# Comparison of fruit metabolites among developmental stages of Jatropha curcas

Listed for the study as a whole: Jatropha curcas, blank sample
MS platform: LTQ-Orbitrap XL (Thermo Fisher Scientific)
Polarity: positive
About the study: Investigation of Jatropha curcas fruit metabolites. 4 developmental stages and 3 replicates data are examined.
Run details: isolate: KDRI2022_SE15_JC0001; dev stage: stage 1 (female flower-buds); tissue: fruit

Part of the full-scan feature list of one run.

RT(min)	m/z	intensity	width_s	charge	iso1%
5.26	365.017	1.8e5	8	-	-
5.26	245.080	1.8e5	8	-	-
5.26	551.351	1.8e5	8	2	56
5.26	267.268	1.8e5	11	-	-
5.26	145.068	1.8e5	11	-	-
5.26	241.216	1.5e5	11	-	-
5.26	163.133	1.5e5	11	-	-
5.26	166.036	1.5e5	11	-	-
5.26	175.090	1.3e5	9	-	-
5.26	279.159	1.0e5	9	-	-
5.26	131.052	1.0e5	11	-	-
5.26	227.201	1.0e5	11	-	-
5.26	187.126	1.0e5	13	-	-
5.26	341.003	1.0e5	8	-	-
5.26	281.248	9.7e4	11	-	-
5.26	134.063	9.3e4	13	-	-
5.26	249.206	8.9e4	11	-	-
5.26	297.242	8.4e4	11	-	-
5.26	199.133	7.9e4	11	-	-
5.30	103.112	6.1e5	13	1	6
5.30	297.894	4.1e5	8	-	-
5.30	1101.697	3.7e5	11	1	66
5.30	381.003	3.2e5	8	-	-
5.30	811.418	2.5e5	16	1	12
5.30	201.993	1.7e5	10	-	-
5.30	269.248	1.0e5	13	-	-
5.30	540.947	9.9e4	13	-	-
5.30	221.024	8.0e4	10	-	-
5.33	158.913	8.2e5	6	-	-
5.33	380.032	4.1e5	18	1	13
5.33	283.036	3.3e5	8	-	-
5.33	379.039	2.3e5	19	-	-
5.33	377.042	2.2e5	18	-	-
5.33	176.882	1.2e5	8	-	-
5.33	136.931	1.1e5	8	-	-
5.33	811.919	8.4e4	15	-	-
5.36	176.885	3.7e5	8	-	-
5.36	185.069	1.3e5	9	-	-
5.39	214.840	6.2e5	7	-	-
5.39	280.830	5.0e5	5	-	-
5.39	364.791	4.8e5	5	-	-
5.39	1139.653	3.9e5	12	1	76
5.39	298.802	3.2e5	7	-	-
5.39	321.219	2.5e5	25	1	16
5.39	131.129	2.5e5	7	-	-
5.42	380.765	7.9e5	7	-	-
5.42	464.726	5.3e5	7	-	-
5.42	548.688	3.9e5	7	-	-
5.42	273.137	3.4e5	23	1	20
5.42	448.753	3.1e5	7	-	-
5.42	632.649	3.0e5	7	-	-
5.42	382.763	3.0e5	7	-	-
5.42	532.714	2.3e5	7	-	-
5.42	716.611	2.1e5	5	-	-
5.42	616.675	2.0e5	7	-	-
5.42	466.725	2.0e5	7	-	-
5.42	550.686	1.9e5	7	-	-
5.42	700.637	1.6e5	7	-	-
5.42	800.572	1.5e5	7	-	-
5.42	293.188	1.5e5	25	-	-
5.42	634.647	1.5e5	7	-	-
5.42	718.608	1.4e5	7	-	-
5.42	429.240	1.3e5	25	1	35
5.42	258.899	1.2e5	12	-	-
5.42	223.025	1.2e5	7	-	-
5.42	802.570	1.1e5	5	-	-
5.42	534.712	1.1e5	7	-	-
5.42	618.673	1.1e5	7	-	-
5.42	870.561	1.0e5	12	-	-
5.42	868.560	1.0e5	7	-	-
5.42	201.089	9.9e4	23	-	-
5.42	450.751	9.4e4	7	-	-
5.42	952.522	9.4e4	5	-	-
5.42	209.105	8.8e4	23	-	-
5.42	236.905	7.9e4	9	-	-
5.45	106.951	6.5e5	15	-	-
5.45	510.784	1.4e5	10	-	-
5.45	342.861	1.1e5	12	-	-
5.45	594.745	1.1e5	10	-	-
5.48	358.835	8.3e5	13	1	4
5.48	442.796	7.7e5	12	1	6
5.48	526.758	7.6e5	12	1	6
5.48	610.719	4.7e5	10	1	7
5.48	694.681	4.4e5	10	1	12
5.48	778.642	3.6e5	10	1	20
5.48	192.910	1.5e5	13	-	-
5.48	426.822	1.2e5	10	-	-
5.48	678.707	1.2e5	10	-	-
5.48	762.668	1.1e5	10	-	-
5.48	1032.525	1.1e5	8	-	-
5.48	786.629	9.9e4	6	-	-
5.48	703.667	9.5e4	8	1	60
5.48	913.570	8.9e4	6	1	67
5.48	846.630	8.7e4	8	-	-
5.48	930.591	8.5e4	7	-	-
5.51	336.949	3.6e5	10	-	-
5.51	862.604	2.7e5	10	1	25
5.51	946.565	2.1e5	10	1	28
5.51	122.927	2.1e5	14	-	-
5.51	458.866	2.1e5	8	-	-
5.51	542.827	1.7e5	8	-	-
5.51	1048.499	1.5e5	10	-	-
5.51	1030.527	1.2e5	10	-	-
5.51	710.750	1.2e5	8	-	-
5.51	787.628	1.1e5	10	1	66
5.51	829.609	1.1e5	6	1	63
5.51	410.986	1.1e5	6	-	-
5.51	871.590	1.1e5	6	1	84
5.51	420.910	1.1e5	8	-	-
5.51	794.712	9.9e4	6	-	-
5.51	744.648	9.8e4	10	-	-
5.51	921.558	9.8e4	6	1	63
5.51	702.668	8.4e4	6	-	-
5.51	878.673	8.4e4	6	-	-
5.51	955.552	8.3e4	6	1	84
5.51	870.591	8.2e4	8	-	-
5.51	661.686	8.0e4	6	-	-
5.53	710.655	8.0e5	11	1	14
5.53	794.616	5.6e5	11	1	30
5.53	878.578	4.2e5	10	1	23
5.53	342.106	3.4e5	14	1	17
5.53	546.728	3.0e5	11	-	-
5.53	380.062	2.9e5	11	1	15
5.53	964.538	2.7e5	8	1	18
5.53	962.539	2.4e5	10	1	27
5.53	462.767	1.8e5	11	-	-
5.53	707.859	1.7e5	6	-	-
5.53	630.689	1.5e5	10	-	-
5.53	669.903	1.5e5	8	-	-
5.53	753.635	1.5e5	8	1	59
5.53	1046.501	1.4e5	8	-	-
5.53	626.789	1.3e5	8	-	-
5.53	714.650	1.3e5	10	-	-
5.53	882.573	1.2e5	10	-	-
5.53	745.647	1.2e5	10	1	73
5.53	798.609	1.1e5	10	-	-
5.53	837.596	1.0e5	8	1	73
5.53	828.610	1.0e5	6	-	-
5.53	378.805	9.9e4	14	-	-
5.53	791.820	9.3e4	6	-	-
5.53	539.936	7.9e4	8	-	-
5.56	418.018	2.9e5	11	-	-
5.56	294.844	2.8e5	13	-	-
5.56	501.980	1.7e5	10	-	-
5.56	210.882	1.4e5	14	-	-
5.56	715.634	8.6e4	8	-	-
5.56	840.580	8.2e4	6	-	-
5.59	140.011	5.2e5	18	-	-
5.59	202.030	3.7e5	18	-	-
5.59	364.801	3.2e5	8	-	-
5.59	532.724	2.4e5	6	-	-
5.59	884.544	2.1e5	8	-	-
5.59	968.505	1.7e5	9	-	-
5.59	616.685	1.6e5	6	-	-
5.59	970.504	1.5e5	6	-	-
5.59	122.921	1.5e5	16	-	-
5.59	700.647	1.4e5	6	-	-
5.59	784.609	1.2e5	6	-	-
5.59	534.722	9.7e4	8	-	-
5.59	618.683	9.3e4	6	-	-
5.59	1054.463	9.2e4	11	-	-
5.59	450.760	8.9e4	5	-	-
5.59	1052.467	8.9e4	8	-	-
5.59	168.930	8.8e4	16	-	-
5.59	630.674	8.7e4	11	-	-
5.59	629.676	7.9e4	11	-	-
5.61	632.659	8.1e5	8	-	-
5.61	310.829	7.4e5	13	-	-
5.61	466.734	6.5e5	6	-	-
5.61	516.708	6.4e5	6	-	-
5.61	176.894	6.3e5	10	-	-
5.61	716.621	6.3e5	8	-	-
5.61	550.696	5.3e5	6	-	-
5.61	722.587	5.3e5	6	-	-
5.61	554.664	4.7e5	6	-	-
5.61	634.657	4.5e5	8	-	-
5.61	806.549	4.5e5	6	-	-
5.61	718.619	4.0e5	8	-	-
5.61	800.583	3.6e5	8	-	-
5.61	638.625	3.6e5	6	-	-
5.61	724.585	3.5e5	6	-	-
5.61	808.547	3.5e5	6	-	-
5.61	600.669	3.2e5	6	-	-
5.61	684.631	3.2e5	6	-	-
5.61	518.706	3.0e5	5	-	-
5.61	802.581	2.9e5	8	-	-
5.61	892.508	2.9e5	6	-	-
5.61	470.702	2.9e5	6	-	-
5.61	434.745	2.8e5	5	-	-
5.61	890.510	2.7e5	6	-	-
5.61	280.839	2.6e5	8	-	-
5.61	350.783	2.4e5	6	-	-
5.61	196.878	2.4e5	8	-	-
5.61	448.762	2.2e5	8	-	-
5.61	484.718	1.9e5	6	-	-
5.61	418.731	1.7e5	6	-	-
5.61	602.667	1.7e5	6	-	-
5.61	886.543	1.7e5	8	-	-
5.61	342.819	1.6e5	6	-	-
5.61	606.635	1.5e5	5	-	-
